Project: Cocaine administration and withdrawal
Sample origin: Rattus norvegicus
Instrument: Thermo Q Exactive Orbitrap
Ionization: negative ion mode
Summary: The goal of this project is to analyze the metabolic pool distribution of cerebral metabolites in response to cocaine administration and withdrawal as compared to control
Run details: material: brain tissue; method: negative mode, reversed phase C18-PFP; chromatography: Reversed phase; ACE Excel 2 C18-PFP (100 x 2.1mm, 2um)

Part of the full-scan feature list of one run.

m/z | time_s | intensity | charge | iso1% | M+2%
571.4 | 324 | 1.2e5 | 1 | 33 | -
633.1 | 324 | 9.8e4 | - | - | -
570.3 | 324 | 8.8e4 | - | - | -
329.3 | 324 | 2.5e7 | 1 | 24 | 6
608.8 | 324 | 7.4e5 | - | - | -
596.7 | 324 | 4.3e5 | - | - | -
297.3 | 324 | 5.9e4 | - | - | -
658.8 | 325 | 1.2e6 | 1 | 36 | 13
535.0 | 325 | 2.4e5 | - | - | -
445.5 | 325 | 1.0e5 | - | - | -
283.3 | 325 | 7.8e4 | - | - | -
483.3 | 325 | 7.0e4 | - | - | -
313.1 | 325 | 6.1e4 | - | - | -
412.9 | 325 | 5.4e4 | - | - | -
286.5 | 325 | 2.8e5 | - | - | -
221.1 | 325 | 1.7e5 | - | - | -
793.4 | 325 | 4.4e4 | - | - | -
522.4 | 325 | 1.7e6 | 1 | 30 | 10
317.3 | 325 | 9.9e4 | - | - | -
255.2 | 326 | 1.0e8 | 1 | 17 | 3
510.9 | 326 | 3.9e7 | 1 | 24 | 5
305.3 | 326 | 1.4e7 | 1 | 22 | 2
510.1 | 326 | 4.9e6 | - | - | -
560.8 | 326 | 3.8e6 | 1 | 43 | -
597.3 | 326 | 1.9e6 | 1 | 27 | 11
522.2 | 326 | 1.4e6 | 1 | 36 | 11
587.2 | 326 | 3.5e5 | - | - | -
435.3 | 326 | 1.0e5 | - | - | -
544.3 | 326 | 9.5e4 | - | - | -
634.5 | 326 | 9.2e4 | - | - | -
417.2 | 326 | 8.4e4 | - | - | -
601.0 | 326 | 6.0e4 | - | - | -
353.1 | 326 | 5.9e4 | - | - | -
366.5 | 326 | 5.4e4 | - | - | -
509.6 | 326 | 2.0e6 | - | - | -
300.9 | 326 | 4.1e5 | - | - | -
533.7 | 326 | 2.4e5 | - | - | -
637.2 | 326 | 2.1e5 | 1 | 34 | -
536.3 | 326 | 1.7e5 | - | - | -
367.7 | 326 | 9.8e4 | 1 | 38 | -
873.8 | 326 | 7.1e4 | - | - | -
589.4 | 326 | 5.2e4 | - | - | -
879.5 | 326 | 5.2e4 | - | - | -
606.6 | 327 | 6.6e4 | - | - | -
352.2 | 327 | 6.5e4 | - | - | -
740.6 | 327 | 4.8e4 | - | - | -
536.9 | 327 | 4.0e6 | - | - | -
473.3 | 327 | 2.3e6 | 1 | 28 | 8
293.3 | 327 | 3.4e5 | - | - | -
538.9 | 327 | 2.1e5 | - | - | -
294.3 | 327 | 1.5e5 | - | - | -
351.3 | 327 | 1.4e5 | - | - | -
717.6 | 327 | 4.6e4 | - | - | -
561.9 | 327 | 3.2e6 | - | - | -
685.0 | 327 | 1.0e5 | - | - | -
548.7 | 327 | 9.2e4 | - | - | -
281.3 | 328 | 1.2e8 | 1 | 18 | 2
498.3 | 328 | 5.8e5 | 1 | 24 | -
586.6 | 328 | 4.8e5 | - | - | -
612.9 | 328 | 4.5e5 | 1 | 62 | -
585.4 | 328 | 3.9e5 | - | - | -
327.0 | 328 | 3.8e5 | 1 | 36 | 26
627.1 | 328 | 2.3e5 | - | - | -
727.0 | 328 | 1.1e5 | - | - | -
899.1 | 328 | 6.6e4 | - | - | -
321.2 | 328 | 5.7e4 | - | - | -
562.9 | 328 | 3.1e7 | 1 | 35 | 6
403.2 | 328 | 1.4e5 | - | - | -
365.2 | 328 | 1.4e5 | - | - | -
355.3 | 328 | 9.2e4 | - | - | -
877.5 | 328 | 8.9e4 | - | - | -
379.3 | 328 | 8.6e4 | - | - | -
611.8 | 328 | 7.9e4 | - | - | -
760.6 | 328 | 7.7e4 | - | - | -
699.5 | 328 | 7.5e4 | - | - | -
313.6 | 328 | 5.4e4 | - | - | -
459.4 | 328 | 5.1e4 | - | - | -
878.9 | 328 | 5.0e4 | - | - | -
902.2 | 328 | 4.6e4 | - | - | -
718.5 | 328 | 4.5e4 | - | - | -
640.4 | 329 | 6.3e5 | 1 | 63 | 19
551.3 | 329 | 3.3e5 | - | - | -
550.1 | 329 | 2.9e5 | - | - | -
393.8 | 329 | 9.2e4 | - | - | -
649.5 | 329 | 7.2e4 | - | - | -
894.7 | 329 | 7.0e4 | - | - | -
873.4 | 329 | 6.7e4 | - | - | -
646.7 | 329 | 6.5e4 | - | - | -
669.3 | 329 | 5.5e4 | - | - | -
550.8 | 329 | 1.2e6 | - | - | -
834.5 | 329 | 4.3e5 | - | - | -
253.3 | 329 | 1.2e5 | - | - | -
888.3 | 329 | 4.8e4 | - | - | -
331.3 | 329 | 5.3e6 | 1 | 22 | 4
662.9 | 329 | 1.4e5 | 1 | 26 | -
248.3 | 330 | 1.8e5 | 1 | 24 | -
302.5 | 330 | 1.5e5 | - | - | -
830.1 | 330 | 7.2e4 | - | - | -
833.5 | 330 | 8.8e5 | - | - | -
855.2 | 330 | 7.2e4 | - | - | -
319.3 | 331 | 1.8e5 | 1 | 29 | -
835.6 | 331 | 1.2e5 | 1 | 28 | -
269.3 | 331 | 1.2e7 | 1 | 18 | 2
450.3 | 331 | 6.1e5 | 1 | 21 | 4
538.9 | 331 | 2.4e5 | 1 | 31 | 7
534.0 | 331 | 4.9e4 | - | - | -
874.6 | 331 | 4.6e4 | - | - | -
307.3 | 331 | 2.0e6 | 1 | 23 | 3
205.2 | 331 | 9.8e5 | 1 | 14 | -
357.3 | 332 | 1.7e5 | 1 | 27 | -
877.1 | 332 | 6.2e4 | - | - | -
871.4 | 332 | 4.6e4 | 1 | 62 | -
891.2 | 332 | 4.6e4 | 1 | 33 | -
816.2 | 333 | 6.3e4 | 1 | 49 | -
295.3 | 333 | 1.8e6 | 1 | 20 | 3
500.3 | 334 | 4.1e5 | 1 | 28 | 6
850.5 | 334 | 5.4e4 | - | - | -
347.3 | 334 | 4.5e4 | - | - | -
445.4 | 334 | 1.2e5 | - | - | -
351.2 | 334 | 1.0e5 | 1 | 27 | -
648.7 | 334 | 6.7e4 | - | - | -
649.6 | 334 | 5.9e4 | - | - | -
760.6 | 334 | 5.4e4 | - | - | -
663.1 | 334 | 5.1e4 | - | - | -
318.5 | 335 | 3.7e7 | 1 | 19 | 2
317.7 | 335 | 1.1e7 | - | - | -
637.5 | 335 | 2.6e6 | 1 | 37 | 5
316.8 | 335 | 1.7e6 | - | - | -
636.5 | 335 | 1.2e6 | - | - | -
476.3 | 335 | 8.5e5 | 1 | 28 | 6
635.5 | 335 | 5.0e5 | - | - | -
315.7 | 335 | 1.7e5 | - | - | -
364.3 | 335 | 1.3e5 | 1 | 37 | -
559.6 | 335 | 8.3e4 | - | - | -
650.4 | 335 | 7.2e4 | - | - | -
416.2 | 335 | 7.2e4 | - | - | -
840.2 | 335 | 6.0e4 | - | - | -
651.7 | 335 | 5.5e4 | - | - | -
897.4 | 335 | 5.4e4 | 1 | 59 | -
602.2 | 336 | 1.1e6 | 1 | 33 | 8
759.7 | 336 | 7.7e4 | - | - | -
566.0 | 336 | 1.2e6 | - | - | -
328.9 | 336 | 2.5e5 | 1 | 31 | -
616.0 | 336 | 2.2e5 | 1 | 32 | -
824.3 | 336 | 1.1e5 | - | - | -
825.4 | 336 | 1.0e5 | 1 | 22 | 15
589.5 | 336 | 9.6e4 | 1 | 29 | -
564.6 | 336 | 9.5e4 | - | - | -
615.2 | 336 | 9.3e4 | - | - | -
875.3 | 336 | 7.4e4 | - | - | -
629.2 | 336 | 7.0e4 | - | - | -
395.6 | 336 | 6.2e4 | - | - | -
380.9 | 336 | 5.9e4 | - | - | -
922.7 | 336 | 5.1e4 | - | - | -
687.3 | 336 | 4.9e4 | - | - | -
907.9 | 336 | 4.5e4 | - | - | -
283.3 | 337 | 7.0e7 | 1 | 20 | 2
566.9 | 337 | 1.0e7 | 1 | 27 | 6
565.4 | 337 | 2.3e5 | - | - | -
367.0 | 337 | 8.0e4 | - | - | -
687.5 | 337 | 6.4e4 | - | - | -
876.9 | 337 | 5.7e4 | - | - | -
346.4 | 338 | 8.6e4 | 1 | 37 | -
763.3 | 338 | 4.3e4 | - | - | -
883.5 | 338 | 1.4e5 | 1 | 59 | 23
578.1 | 338 | 9.1e4 | 1 | 35 | -
591.9 | 338 | 8.4e4 | 1 | 35 | -
309.3 | 339 | 1.4e6 | 1 | 21 | 4
839.4 | 339 | 4.7e4 | - | - | -
478.3 | 340 | 5.8e5 | 1 | 29 | 5
363.2 | 340 | 1.7e5 | 1 | 25 | 5
275.3 | 340 | 1.0e5 | 1 | 25 | -
784.5 | 340 | 7.2e4 | 1 | 52 | -
295.3 | 340 | 6.6e4 | - | - | -
257.3 | 340 | 6.1e4 | 1 | 18 | -
297.3 | 341 | 4.1e5 | 1 | 22 | -
568.0 | 341 | 2.3e5 | 1 | 20 | -
554.1 | 341 | 1.8e5 | 1 | 22 | 8
452.4 | 341 | 1.5e5 | 1 | 29 | -
840.2 | 342 | 3.2e5 | 1 | 50 | 18
853.4 | 342 | 1.3e5 | - | - | -
923.6 | 342 | 6.1e4 | - | - | -
594.0 | 342 | 4.7e4 | 1 | 39 | -
854.0 | 343 | 2.6e5 | 1 | 48 | 15
796.1 | 343 | 4.9e4 | 1 | 38 | -
796.4 | 343 | 4.8e4 | 1 | 38 | -
297.4 | 344 | 7.3e5 | 1 | 24 | 7
478.3 | 344 | 2.7e6 | 1 | 26 | 5
957.1 | 344 | 2.8e5 | - | - | -
979.4 | 344 | 5.2e4 | 1 | 63 | 19
959.1 | 344 | 4.5e4 | - | - | -
561.8 | 345 | 8.5e4 | 1 | 34 | 29
618.0 | 345 | 1.2e5 | 1 | 46 | 18
695.4 | 345 | 1.1e5 | 1 | 60 | 12
617.4 | 345 | 4.5e4 | - | - | -
604.1 | 346 | 1.1e5 | 1 | 33 | 12
859.5 | 346 | 2.5e5 | 1 | 48 | 16
594.0 | 347 | 2.1e5 | 1 | 29 | 8
580.1 | 347 | 1.8e5 | 1 | 29 | 11
389.2 | 347 | 9.8e5 | 1 | 22 | 4
283.2 | 347 | 5.1e5 | 1 | 21 | -
722.5 | 347 | 3.8e5 | - | - | -
301.2 | 347 | 3.6e5 | 1 | 18 | -
315.2 | 347 | 1.1e5 | 1 | 24 | -
406.9 | 347 | 1.0e5 | 1 | 21 | 11
418.8 | 347 | 8.1e4 | 1 | 31 | 7
724.5 | 347 | 4.9e4 | - | - | -
375.1 | 348 | 1.2e5 | 1 | 17 | 4
807.1 | 349 | 5.5e4 | 1 | 47 | -
723.5 | 349 | 1.6e5 | - | - | -
806.1 | 350 | 1.1e5 | - | - | -
877.6 | 350 | 4.8e4 | 1 | 47 | -
277.3 | 350 | 8.9e5 | 1 | 19 | -
365.2 | 350 | 3.2e5 | 1 | 21 | 5
350.9 | 350 | 2.5e5 | - | - | -
394.8 | 350 | 2.3e5 | 1 | 18 | 5
259.2 | 350 | 2.2e5 | 1 | 22 | 4
291.2 | 350 | 7.8e4 | 1 | 26 | 12
350.0 | 350 | 4.9e4 | - | - | -
382.8 | 350 | 4.6e4 | - | - | -
311.3 | 353 | 2.8e6 | 1 | 24 | 3
865.5 | 353 | 6.2e4 | - | - | -
949.5 | 354 | 4.5e4 | - | - | -
773.5 | 354 | 4.3e4 | - | - | -
882.1 | 354 | 4.4e4 | - | - | -
253.2 | 355 | 6.3e5 | 1 | 17 | -
866.2 | 355 | 3.0e5 | 1 | 49 | 21
880.0 | 355 | 2.3e5 | - | - | -
370.9 | 355 | 1.6e5 | 1 | 16 | 9
326.9 | 355 | 1.5e5 | 1 | 26 | -
772.5 | 355 | 5.3e4 | - | - | -
400.8 | 355 | 4.6e4 | - | - | -
949.8 | 355 | 4.5e4 | 1 | 68 | -
631.5 | 355 | 1.9e5 | 1 | 47 | 13
879.4 | 356 | 8.3e4 | - | - | -
596.1 | 356 | 7.0e4 | 1 | 40 | 17
582.2 | 356 | 6.1e4 | 1 | 40 | 18
337.4 | 356 | 4.4e4 | 1 | 29 | -
376.9 | 356 | 4.6e4 | - | - | -
764.5 | 356 | 4.4e4 | - | - | -
415.2 | 357 | 1.5e5 | 1 | 20 | -
881.1 | 357 | 1.1e5 | - | - | -
556.1 | 357 | 9.6e4 | 1 | 32 | -
570.0 | 357 | 9.1e4 | 1 | 34 | -
820.3 | 357 | 4.5e4 | - | - | -
345.3 | 357 | 2.8e5 | - | - | -
279.3 | 357 | 1.5e5 | - | - | -
816.2 | 357 | 1.4e5 | - | - | -
367.4 | 357 | 5.8e4 | - | - | -
480.4 | 358 | 4.2e5 | 1 | 36 | 10
829.6 | 358 | 7.2e4 | - | - | -
965.2 | 359 | 9.7e4 | 1 | 44 | 13
815.6 | 359 | 5.0e4 | - | - | -
303.3 | 359 | 9.5e5 | 1 | 19 | 4
391.2 | 359 | 8.7e5 | 1 | 27 | 7
285.2 | 359 | 7.6e5 | 1 | 23 | 3
376.9 | 359 | 3.6e5 | 1 | 31 | -
317.2 | 359 | 1.5e5 | 1 | 26 | 6
409.0 | 359 | 1.4e5 | 1 | 32 | -
831.9 | 359 | 7.6e4 | - | - | -
299.3 | 359 | 6.0e4 | 1 | 22 | -
355.2 | 359 | 5.9e4 | 1 | 37 | 14
420.8 | 360 | 2.7e5 | 1 | 25 | -
830.1 | 360 | 1.4e5 | - | - | -
828.2 | 360 | 4.5e4 | - | - | -
817.2 | 361 | 7.9e4 | - | - | -
859.5 | 361 | 5.7e4 | 1 | 62 | -
596.0 | 361 | 4.5e5 | 1 | 28 | 6
582.1 | 361 | 3.8e5 | 1 | 25 | 6
831.4 | 361 | 8.1e4 | - | - | -
659.6 | 362 | 1.2e5 | 1 | 47 | -
595.4 | 362 | 7.1e4 | - | - | -
645.6 | 362 | 4.9e4 | - | - | -
279.3 | 362 | 1.2e6 | 1 | 22 | -
352.9 | 362 | 4.2e5 | 1 | 16 | -
396.8 | 362 | 4.1e5 | 1 | 17 | 6
564.6 | 362 | 9.6e4 | 1 | 41 | -
742.5 | 362 | 7.4e4 | - | - | -
876.5 | 362 | 7.4e4 | - | - | -
838.0 | 363 | 4.5e4 | 1 | 18 | -
325.4 | 363 | 7.8e4 | 1 | 37 | -
818.3 | 363 | 4.3e4 | - | - | -
832.4 | 364 | 5.8e4 | - | - | -
417.2 | 365 | 2.3e5 | 1 | 30 | 7
329.3 | 366 | 9.1e4 | - | - | -
446.5 | 366 | 6.0e4 | 1 | 48 | 22
403.3 | 366 | 6.1e4 | 1 | 23 | -
762.6 | 368 | 8.7e4 | - | - | -
978.6 | 368 | 5.8e4 | - | - | -
925.2 | 369 | 1.3e5 | 1 | 39 | -
698.5 | 369 | 6.7e4 | 1 | 60 | -
847.1 | 369 | 6.0e4 | - | - | -
831.6 | 369 | 6.7e4 | - | - | -
846.3 | 370 | 4.5e4 | - | - | -
409.4 | 371 | 1.4e5 | 1 | 38 | 12
305.3 | 371 | 9.9e4 | 1 | 22 | 4
717.6 | 371 | 5.9e4 | 1 | 50 | -
843.2 | 372 | 1.7e5 | 1 | 26 | -
616.6 | 372 | 1.4e5 | - | - | -
841.6 | 372 | 7.0e4 | - | - | -
856.1 | 373 | 2.1e5 | 1 | 44 | 20
716.6 | 373 | 6.1e4 | - | - | -
873.6 | 373 | 5.8e4 | - | - | -
863.6 | 373 | 5.4e4 | 1 | 50 | -
763.2 | 373 | 1.4e6 | 1 | 48 | 11
842.2 | 374 | 3.6e5 | - | - | -
776.4 | 374 | 2.6e5 | - | - | -
777.1 | 374 | 8.9e5 | 1 | 40 | -
846.4 | 374 | 1.1e5 | - | - | -
536.6 | 374 | 8.0e4 | 1 | 35 | -
748.5 | 374 | 5.6e4 | - | - | -
855.4 | 374 | 5.0e4 | - | - | -
747.4 | 374 | 4.9e4 | - | - | -
762.6 | 375 | 2.9e5 | - | - | -
617.6 | 375 | 5.2e4 | - | - | -
785.1 | 375 | 1.7e5 | 1 | 47 | 11
846.8 | 375 | 1.3e5 | 1 | 50 | -
845.9 | 375 | 4.6e4 | - | - | -
868.3 | 375 | 4.6e4 | - | - | -
868.8 | 375 | 1.1e5 | 1 | 39 | 14
